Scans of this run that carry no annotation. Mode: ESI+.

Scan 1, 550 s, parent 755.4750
pico 305.929 intens. 6
pico 319.882 intens. 8
pico 337.957 intens. 6
pico 339.933 intens. 13
pico 364.969 intens. 9
pico 365.845 intens. 8
pico 366.970 intens. 5
pico 383.901 intens. 90
pico 385.921 intens. 11
pico 386.952 intens. 10
pico 587.522 intens. 6
pico 629.018 intens. 8
pico 696.273 intens. 13
pico 712.583 intens. 13
pico 712.905 intens. 9
pico 713.219 intens. 22
pico 713.432 intens. 16
pico 713.846 intens. 63
pico 714.148 intens. 100
pico 714.398 intens. 7
pico 714.918 intens. 35
pico 715.207 intens. 14
pico 731.614 intens. 7
pico 733.518 intens. 6
pico 733.826 intens. 6
pico 734.299 intens. 5
pico 738.036 intens. 6
pico 742.664 intens. 7

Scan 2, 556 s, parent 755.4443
pico 321.959 intens. 7
pico 365.899 intens. 8
pico 381.897 intens. 3
pico 383.902 intens. 43
pico 384.374 intens. 4
pico 384.860 intens. 7
pico 385.156 intens. 4
pico 385.850 intens. 7
pico 411.491 intens. 4
pico 418.959 intens. 3
pico 423.897 intens. 4
pico 506.971 intens. 5
pico 523.119 intens. 5
pico 572.624 intens. 8
pico 631.084 intens. 4
pico 670.393 intens. 8
pico 695.252 intens. 3
pico 709.532 intens. 7
pico 710.304 intens. 4
pico 713.373 intens. 9
pico 714.091 intens. 100
pico 714.232 intens. 19
pico 715.024 intens. 18
pico 715.272 intens. 26
pico 735.077 intens. 5
pico 736.407 intens. 13
pico 737.423 intens. 6
pico 738.648 intens. 4

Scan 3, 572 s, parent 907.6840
pico 330.960 intens. 3
pico 379.084 intens. 3
pico 463.020 intens. 4
pico 464.023 intens. 3
pico 465.057 intens. 100
pico 466.118 intens. 18
pico 477.959 intens. 4
pico 481.990 intens. 6
pico 496.803 intens. 4
pico 559.680 intens. 3
pico 567.053 intens. 3
pico 578.148 intens. 10
pico 583.085 intens. 3
pico 589.491 intens. 3
pico 662.310 intens. 5
pico 699.366 intens. 3
pico 729.023 intens. 4
pico 790.147 intens. 3
pico 807.010 intens. 6
pico 824.066 intens. 5
pico 843.987 intens. 4
pico 862.428 intens. 3
pico 874.091 intens. 3
pico 889.169 intens. 3
pico 890.053 intens. 3
pico 890.364 intens. 5
pico 891.527 intens. 3
pico 895.710 intens. 4

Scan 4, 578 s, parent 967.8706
pico 327.985 intens. 1
pico 510.078 intens. 2
pico 543.120 intens. 5
pico 544.081 intens. 1
pico 561.122 intens. 39
pico 562.092 intens. 14
pico 579.129 intens. 100
pico 580.077 intens. 31
pico 949.450 intens. 10
pico 950.443 intens. 8
pico 951.499 intens. 1

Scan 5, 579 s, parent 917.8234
pico 493.117 intens. 1
pico 510.099 intens. 2
pico 511.127 intens. 1
pico 532.909 intens. 2
pico 543.085 intens. 4
pico 551.116 intens. 2
pico 561.140 intens. 33
pico 562.065 intens. 11
pico 563.054 intens. 3
pico 579.115 intens. 100
pico 579.672 intens. 1
pico 580.113 intens. 42
pico 581.158 intens. 2
pico 690.254 intens. 1
pico 728.804 intens. 2
pico 753.472 intens. 1
pico 833.895 intens. 2
pico 854.459 intens. 1
pico 880.241 intens. 1
pico 881.305 intens. 1
pico 882.508 intens. 2
pico 898.370 intens. 1
pico 899.090 intens. 1
pico 899.395 intens. 10
pico 899.661 intens. 2
pico 900.512 intens. 10
pico 901.305 intens. 1
pico 901.594 intens. 2

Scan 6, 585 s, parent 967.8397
pico 441.803 intens. 6
pico 443.928 intens. 4
pico 499.022 intens. 5
pico 515.116 intens. 4
pico 544.022 intens. 3
pico 544.959 intens. 5
pico 546.928 intens. 5
pico 561.094 intens. 38
pico 561.980 intens. 12
pico 562.236 intens. 4
pico 579.146 intens. 100
pico 580.054 intens. 26
pico 580.192 intens. 6
pico 606.958 intens. 4
pico 615.491 intens. 3
pico 628.550 intens. 4
pico 690.835 intens. 3
pico 868.116 intens. 3
pico 885.273 intens. 4
pico 898.647 intens. 4
pico 920.340 intens. 4
pico 922.587 intens. 6
pico 948.373 intens. 9
pico 948.995 intens. 4
pico 949.528 intens. 8
pico 950.267 intens. 8
pico 950.521 intens. 8
pico 951.498 intens. 3

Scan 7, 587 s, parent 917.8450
pico 327.366 intens. 13
pico 396.084 intens. 9
pico 419.022 intens. 9
pico 444.804 intens. 8
pico 524.022 intens. 9
pico 544.041 intens. 15
pico 561.139 intens. 26
pico 579.135 intens. 100
pico 580.072 intens. 48
pico 603.935 intens. 15
pico 605.073 intens. 14
pico 605.922 intens. 20
pico 624.931 intens. 10
pico 640.084 intens. 9
pico 746.866 intens. 12
pico 772.366 intens. 20
pico 776.246 intens. 20
pico 780.493 intens. 14
pico 835.584 intens. 12
pico 855.397 intens. 10
pico 855.838 intens. 9
pico 877.147 intens. 12
pico 879.241 intens. 13
pico 883.178 intens. 14
pico 899.184 intens. 37
pico 899.373 intens. 18
pico 900.559 intens. 11
pico 916.073 intens. 9

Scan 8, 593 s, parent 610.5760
pico 217.021 intens. 2
pico 282.116 intens. 7
pico 318.927 intens. 1
pico 480.200 intens. 21
pico 481.217 intens. 9
pico 482.150 intens. 7
pico 498.214 intens. 100
pico 499.211 intens. 38
pico 573.085 intens. 3
pico 576.334 intens. 2
pico 577.365 intens. 2
pico 590.302 intens. 1
pico 594.084 intens. 2

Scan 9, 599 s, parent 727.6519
pico 254.929 intens. 31
pico 271.929 intens. 22
pico 272.865 intens. 12
pico 283.303 intens. 16
pico 286.960 intens. 22
pico 302.991 intens. 15
pico 341.865 intens. 15
pico 388.741 intens. 11
pico 390.896 intens. 12
pico 395.115 intens. 9
pico 435.014 intens. 37
pico 435.344 intens. 15
pico 442.116 intens. 35
pico 463.174 intens. 52
pico 465.178 intens. 10
pico 479.086 intens. 28
pico 480.960 intens. 15
pico 489.336 intens. 16
pico 601.201 intens. 48
pico 632.241 intens. 14
pico 641.206 intens. 100
pico 641.428 intens. 21
pico 642.178 intens. 16
pico 643.272 intens. 10
pico 646.241 intens. 18
pico 669.023 intens. 34
pico 669.561 intens. 30
pico 708.301 intens. 13

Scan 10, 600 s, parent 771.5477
pico 283.084 intens. 31
pico 314.943 intens. 28
pico 330.929 intens. 28
pico 336.897 intens. 27
pico 346.992 intens. 30
pico 418.972 intens. 68
pico 419.198 intens. 87
pico 424.898 intens. 26
pico 427.209 intens. 44
pico 434.898 intens. 77
pico 439.962 intens. 40
pico 462.993 intens. 39
pico 479.085 intens. 24
pico 507.023 intens. 93
pico 507.243 intens. 30
pico 551.061 intens. 90
pico 561.084 intens. 29
pico 573.147 intens. 48
pico 685.415 intens. 53
pico 686.362 intens. 57
pico 689.022 intens. 37
pico 699.319 intens. 80
pico 713.740 intens. 26
pico 752.162 intens. 56
pico 752.662 intens. 100
pico 753.061 intens. 41
pico 753.583 intens. 55
pico 754.775 intens. 28

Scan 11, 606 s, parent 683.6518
pico 214.897 intens. 66
pico 230.959 intens. 17
pico 282.303 intens. 26
pico 315.116 intens. 72
pico 336.022 intens. 21
pico 341.178 intens. 51
pico 350.804 intens. 31
pico 358.928 intens. 35
pico 377.022 intens. 33
pico 390.897 intens. 18
pico 397.803 intens. 40
pico 418.920 intens. 58
pico 431.397 intens. 14
pico 488.053 intens. 54
pico 556.960 intens. 28
pico 557.190 intens. 12
pico 596.991 intens. 16
pico 597.206 intens. 73
pico 602.085 intens. 69
pico 608.018 intens. 100
pico 622.211 intens. 40
pico 630.679 intens. 34
pico 638.240 intens. 54
pico 640.210 intens. 18
pico 664.349 intens. 38
pico 665.053 intens. 27
pico 665.312 intens. 17
pico 667.078 intens. 19

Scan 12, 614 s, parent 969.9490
pico 497.999 intens. 1
pico 510.107 intens. 1
pico 543.082 intens. 4
pico 544.083 intens. 3
pico 545.089 intens. 1
pico 561.130 intens. 40
pico 562.078 intens. 15
pico 579.112 intens. 100
pico 580.092 intens. 29
pico 580.686 intens. 1
pico 581.091 intens. 1
pico 951.039 intens. 1
pico 951.525 intens. 15
pico 952.431 intens. 8
pico 953.497 intens. 4

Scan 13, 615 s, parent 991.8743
pico 453.964 intens. 17
pico 499.866 intens. 7
pico 514.979 intens. 5
pico 532.050 intens. 25
pico 553.251 intens. 7
pico 601.204 intens. 28
pico 602.075 intens. 6
pico 711.382 intens. 13
pico 712.187 intens. 9
pico 757.326 intens. 12
pico 758.318 intens. 14
pico 782.442 intens. 6
pico 798.363 intens. 22
pico 826.469 intens. 16
pico 827.408 intens. 18
pico 828.306 intens. 13
pico 844.456 intens. 100
pico 845.406 intens. 65
pico 846.350 intens. 18
pico 910.065 intens. 6
pico 945.548 intens. 6
pico 961.491 intens. 22
pico 962.423 intens. 7
pico 971.270 intens. 7
pico 972.213 intens. 8
pico 973.534 intens. 49
pico 974.473 intens. 51
pico 975.509 intens. 17

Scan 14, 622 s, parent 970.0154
pico 492.112 intens. 3
pico 516.209 intens. 4
pico 523.992 intens. 8
pico 526.272 intens. 4
pico 527.154 intens. 6
pico 543.099 intens. 5
pico 561.088 intens. 49
pico 562.052 intens. 15
pico 579.093 intens. 100
pico 580.108 intens. 28
pico 580.614 intens. 6
pico 603.053 intens. 3
pico 658.127 intens. 7
pico 668.162 intens. 13
pico 670.438 intens. 3
pico 670.991 intens. 5
pico 803.366 intens. 4
pico 810.214 intens. 5
pico 843.209 intens. 5
pico 897.397 intens. 6
pico 906.932 intens. 4
pico 916.990 intens. 4
pico 925.663 intens. 4
pico 935.777 intens. 6
pico 940.787 intens. 9
pico 951.505 intens. 15
pico 952.457 intens. 5
pico 953.478 intens. 5

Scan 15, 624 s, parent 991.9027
pico 376.991 intens. 38
pico 528.898 intens. 22
pico 546.147 intens. 22
pico 659.272 intens. 36
pico 661.225 intens. 26
pico 662.213 intens. 44
pico 663.054 intens. 28
pico 672.053 intens. 29
pico 687.366 intens. 22
pico 689.228 intens. 100
pico 690.354 intens. 45
pico 720.178 intens. 25
pico 732.210 intens. 26
pico 778.974 intens. 25
pico 814.460 intens. 25
pico 819.148 intens. 32
pico 826.448 intens. 27
pico 840.647 intens. 32
pico 844.353 intens. 65
pico 845.355 intens. 66
pico 847.399 intens. 31
pico 918.772 intens. 29
pico 927.435 intens. 32
pico 946.201 intens. 33
pico 948.217 intens. 22
pico 964.553 intens. 25
pico 973.594 intens. 25
pico 974.546 intens. 74

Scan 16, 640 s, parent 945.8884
pico 511.009 intens. 1
pico 543.054 intens. 3
pico 561.058 intens. 38
pico 562.078 intens. 8
pico 563.165 intens. 2
pico 579.094 intens. 100
pico 580.097 intens. 29
pico 581.059 intens. 4
pico 683.451 intens. 1
pico 712.252 intens. 1
pico 925.913 intens. 1
pico 927.460 intens. 7
pico 927.635 intens. 3
pico 928.507 intens. 11

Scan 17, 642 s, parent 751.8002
pico 228.772 intens. 8
pico 405.022 intens. 11
pico 421.991 intens. 17
pico 466.980 intens. 14
pico 481.210 intens. 9
pico 507.960 intens. 14
pico 508.882 intens. 22
pico 533.085 intens. 10
pico 547.116 intens. 22
pico 569.157 intens. 100
pico 570.179 intens. 61
pico 570.564 intens. 14
pico 571.303 intens. 10
pico 587.649 intens. 18
pico 599.273 intens. 16
pico 625.272 intens. 27
pico 626.047 intens. 8
pico 633.397 intens. 24
pico 667.959 intens. 23
pico 676.236 intens. 19
pico 689.115 intens. 10
pico 707.307 intens. 9
pico 709.288 intens. 33
pico 710.330 intens. 28
pico 718.491 intens. 9
pico 733.240 intens. 11
pico 734.272 intens. 16
pico 735.678 intens. 13

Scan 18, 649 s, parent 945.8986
pico 368.959 intens. 9
pico 486.915 intens. 23
pico 491.209 intens. 14
pico 502.929 intens. 9
pico 504.053 intens. 10
pico 510.085 intens. 9
pico 531.772 intens. 11
pico 532.272 intens. 17
pico 561.118 intens. 22
pico 579.124 intens. 100
pico 580.065 intens. 18
pico 580.300 intens. 15
pico 677.243 intens. 14
pico 712.367 intens. 9
pico 827.116 intens. 9
pico 832.397 intens. 8
pico 843.971 intens. 18
pico 860.116 intens. 8
pico 863.181 intens. 15
pico 864.234 intens. 9
pico 865.022 intens. 11
pico 881.116 intens. 10
pico 898.241 intens. 9
pico 909.491 intens. 11
pico 927.186 intens. 11
pico 927.441 intens. 18
pico 929.180 intens. 16
pico 929.618 intens. 12

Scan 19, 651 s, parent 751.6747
pico 326.866 intens. 36
pico 382.928 intens. 28
pico 390.928 intens. 27
pico 396.116 intens. 51
pico 410.940 intens. 29
pico 422.741 intens. 27
pico 429.078 intens. 45
pico 471.123 intens. 24
pico 507.240 intens. 33
pico 534.459 intens. 34
pico 537.397 intens. 36
pico 540.868 intens. 27
pico 551.397 intens. 22
pico 569.108 intens. 61
pico 570.178 intens. 44
pico 628.868 intens. 35
pico 663.148 intens. 30
pico 671.116 intens. 22
pico 686.022 intens. 56
pico 696.584 intens. 33
pico 697.054 intens. 36
pico 699.553 intens. 28
pico 705.898 intens. 44
pico 708.412 intens. 100
pico 709.209 intens. 69
pico 711.191 intens. 23
pico 717.241 intens. 33
pico 735.157 intens. 46

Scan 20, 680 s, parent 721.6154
pico 288.021 intens. 13
pico 344.086 intens. 30
pico 349.146 intens. 13
pico 410.147 intens. 20
pico 439.084 intens. 25
pico 448.022 intens. 14
pico 455.116 intens. 18
pico 463.803 intens. 23
pico 464.027 intens. 25
pico 469.305 intens. 16
pico 497.054 intens. 17
pico 503.184 intens. 13
pico 525.054 intens. 100
pico 526.109 intens. 70
pico 562.285 intens. 24
pico 575.241 intens. 26
pico 579.397 intens. 15
pico 597.654 intens. 28
pico 602.992 intens. 22
pico 628.335 intens. 15
pico 636.341 intens. 25
pico 679.085 intens. 15
pico 679.334 intens. 22
pico 692.398 intens. 40
pico 692.689 intens. 22
pico 702.428 intens. 50
pico 703.121 intens. 13
pico 704.366 intens. 28

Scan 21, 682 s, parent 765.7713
pico 293.959 intens. 9
pico 304.959 intens. 15
pico 318.960 intens. 16
pico 324.942 intens. 15
pico 332.834 intens. 19
pico 396.866 intens. 14
pico 433.991 intens. 19
pico 465.056 intens. 12
pico 491.004 intens. 10
pico 508.240 intens. 10
pico 510.222 intens. 16
pico 510.389 intens. 16
pico 539.147 intens. 19
pico 569.262 intens. 16
pico 577.304 intens. 16
pico 590.243 intens. 10
pico 620.241 intens. 13
pico 639.740 intens. 9
pico 683.960 intens. 16
pico 699.180 intens. 18
pico 720.303 intens. 13
pico 724.152 intens. 12
pico 729.053 intens. 12
pico 729.504 intens. 27
pico 746.316 intens. 100
pico 747.898 intens. 21
pico 748.522 intens. 17
pico 749.148 intens. 18

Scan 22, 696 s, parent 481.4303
pico 355.060 intens. 100
pico 356.021 intens. 8
pico 356.337 intens. 3
pico 397.152 intens. 5
pico 405.991 intens. 16
pico 448.460 intens. 13

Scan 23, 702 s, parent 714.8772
pico 311.043 intens. 2
pico 313.168 intens. 5
pico 365.932 intens. 2
pico 386.187 intens. 2
pico 404.362 intens. 2
pico 405.209 intens. 2
pico 420.679 intens. 1
pico 433.298 intens. 4
pico 435.112 intens. 2
pico 439.901 intens. 2
pico 622.368 intens. 3
pico 623.212 intens. 2
pico 633.279 intens. 1
pico 640.382 intens. 46
pico 640.992 intens. 2
pico 641.336 intens. 25
pico 641.488 intens. 3
pico 642.331 intens. 3
pico 666.262 intens. 7
pico 667.294 intens. 2
pico 668.402 intens. 2
pico 686.419 intens. 3
pico 695.139 intens. 3
pico 695.506 intens. 6
pico 696.403 intens. 100
pico 696.838 intens. 4
pico 697.382 intens. 42
pico 698.356 intens. 8

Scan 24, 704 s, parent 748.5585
pico 271.849 intens. 2
pico 288.803 intens. 2
pico 353.179 intens. 6
pico 387.994 intens. 6
pico 414.067 intens. 5
pico 443.016 intens. 4
pico 443.968 intens. 3
pico 462.007 intens. 12
pico 492.113 intens. 6
pico 493.011 intens. 3
pico 494.082 intens. 3
pico 510.038 intens. 100
pico 511.129 intens. 15
pico 512.119 intens. 7
pico 591.353 intens. 13
pico 592.451 intens. 10
pico 606.405 intens. 3
pico 625.445 intens. 3
pico 634.241 intens. 3
pico 674.326 intens. 4
pico 700.370 intens. 4
pico 700.600 intens. 3
pico 701.312 intens. 3
pico 701.496 intens. 3
pico 703.449 intens. 3
pico 714.630 intens. 3
pico 730.505 intens. 4
pico 731.423 intens. 2

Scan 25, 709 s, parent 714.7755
pico 221.116 intens. 7
pico 246.986 intens. 6
pico 266.084 intens. 5
pico 370.053 intens. 6
pico 386.178 intens. 5
pico 402.373 intens. 5
pico 404.147 intens. 13
pico 433.156 intens. 9
pico 444.245 intens. 10
pico 452.022 intens. 8
pico 489.303 intens. 6
pico 574.417 intens. 8
pico 623.177 intens. 8
pico 639.686 intens. 7
pico 640.308 intens. 43
pico 641.137 intens. 26
pico 641.362 intens. 8
pico 642.383 intens. 7
pico 666.119 intens. 7
pico 666.327 intens. 7
pico 688.623 intens. 9
pico 694.855 intens. 6
pico 695.408 intens. 23
pico 696.332 intens. 100
pico 696.463 intens. 13
pico 697.441 intens. 62
pico 698.290 intens. 13
pico 698.518 intens. 11

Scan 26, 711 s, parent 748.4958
pico 251.994 intens. 36
pico 353.236 intens. 53
pico 388.303 intens. 35
pico 445.053 intens. 22
pico 453.022 intens. 26
pico 467.068 intens. 37
pico 510.043 intens. 100
pico 511.038 intens. 52
pico 528.304 intens. 34
pico 547.211 intens. 23
pico 606.313 intens. 30
pico 622.086 intens. 26
pico 624.366 intens. 31
pico 649.554 intens. 23
pico 655.366 intens. 24
pico 655.557 intens. 28
pico 675.279 intens. 47
pico 699.428 intens. 32
pico 700.666 intens. 42
pico 704.461 intens. 24
pico 705.772 intens. 32
pico 711.239 intens. 27
pico 712.357 intens. 22
pico 714.526 intens. 24
pico 716.306 intens. 25
pico 728.445 intens. 30
pico 730.473 intens. 85
pico 731.531 intens. 35

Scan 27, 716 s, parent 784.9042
pico 295.053 intens. 72
pico 317.084 intens. 54
pico 317.928 intens. 52
pico 367.022 intens. 49
pico 374.772 intens. 39
pico 392.963 intens. 100
pico 413.741 intens. 83
pico 451.992 intens. 38
pico 454.965 intens. 33
pico 462.991 intens. 45
pico 485.836 intens. 52
pico 489.086 intens. 30
pico 489.275 intens. 52
pico 499.209 intens. 44
pico 502.108 intens. 51
pico 515.209 intens. 37
pico 529.111 intens. 53
pico 557.273 intens. 42
pico 580.334 intens. 64
pico 625.147 intens. 33
pico 641.590 intens. 53
pico 667.178 intens. 70
pico 686.240 intens. 35
pico 718.397 intens. 42
pico 747.221 intens. 39
pico 766.834 intens. 43
pico 767.429 intens. 41
pico 768.523 intens. 44

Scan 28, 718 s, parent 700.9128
pico 195.928 intens. 12
pico 200.066 intens. 13
pico 236.990 intens. 12
pico 267.084 intens. 11
pico 268.085 intens. 10
pico 295.920 intens. 12
pico 300.000 intens. 18
pico 316.959 intens. 14
pico 325.053 intens. 14
pico 363.155 intens. 15
pico 374.146 intens. 12
pico 380.098 intens. 12
pico 395.244 intens. 11
pico 444.084 intens. 12
pico 466.897 intens. 11
pico 482.238 intens. 22
pico 504.210 intens. 12
pico 529.772 intens. 13
pico 534.334 intens. 11
pico 652.378 intens. 24
pico 654.355 intens. 20
pico 664.620 intens. 18
pico 681.348 intens. 16
pico 681.618 intens. 35
pico 681.790 intens. 18
pico 682.569 intens. 100
pico 683.620 intens. 24
pico 684.486 intens. 20

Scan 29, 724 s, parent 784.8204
pico 254.928 intens. 21
pico 454.070 intens. 24
pico 457.209 intens. 19
pico 463.148 intens. 39
pico 483.053 intens. 57
pico 492.085 intens. 24
pico 502.959 intens. 17
pico 509.047 intens. 19
pico 522.240 intens. 19
pico 527.242 intens. 16
pico 558.241 intens. 31
pico 578.303 intens. 25
pico 599.365 intens. 18
pico 618.022 intens. 33
pico 631.085 intens. 24
pico 678.585 intens. 20
pico 685.491 intens. 28
pico 686.272 intens. 17
pico 701.243 intens. 25
pico 721.553 intens. 17
pico 725.491 intens. 32
pico 750.273 intens. 16
pico 765.251 intens. 30
pico 765.651 intens. 16
pico 766.343 intens. 23
pico 767.664 intens. 100
pico 768.777 intens. 28
pico 782.803 intens. 24

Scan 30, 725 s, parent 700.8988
pico 201.834 intens. 12
pico 280.109 intens. 7
pico 284.967 intens. 10
pico 306.916 intens. 27
pico 307.153 intens. 7
pico 312.928 intens. 9
pico 370.903 intens. 14
pico 397.147 intens. 9
pico 402.102 intens. 8
pico 406.148 intens. 9
pico 429.053 intens. 10
pico 444.243 intens. 9
pico 448.147 intens. 8
pico 482.186 intens. 8
pico 521.191 intens. 20
pico 616.256 intens. 12
pico 646.210 intens. 19
pico 646.783 intens. 8
pico 653.524 intens. 11
pico 664.336 intens. 10
pico 664.573 intens. 24
pico 669.783 intens. 8
pico 681.592 intens. 45
pico 681.757 intens. 8
pico 682.503 intens. 100
pico 682.685 intens. 17
pico 683.527 intens. 58
pico 684.516 intens. 14

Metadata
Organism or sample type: Fungi
Instrument: amaZon X
Preparation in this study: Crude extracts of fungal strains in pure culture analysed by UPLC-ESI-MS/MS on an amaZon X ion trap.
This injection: setting: root endosphere isolate; method: UPLC-ESI-MS/MS, amaZon X; material: crude extract of pure fungal culture
Dataset: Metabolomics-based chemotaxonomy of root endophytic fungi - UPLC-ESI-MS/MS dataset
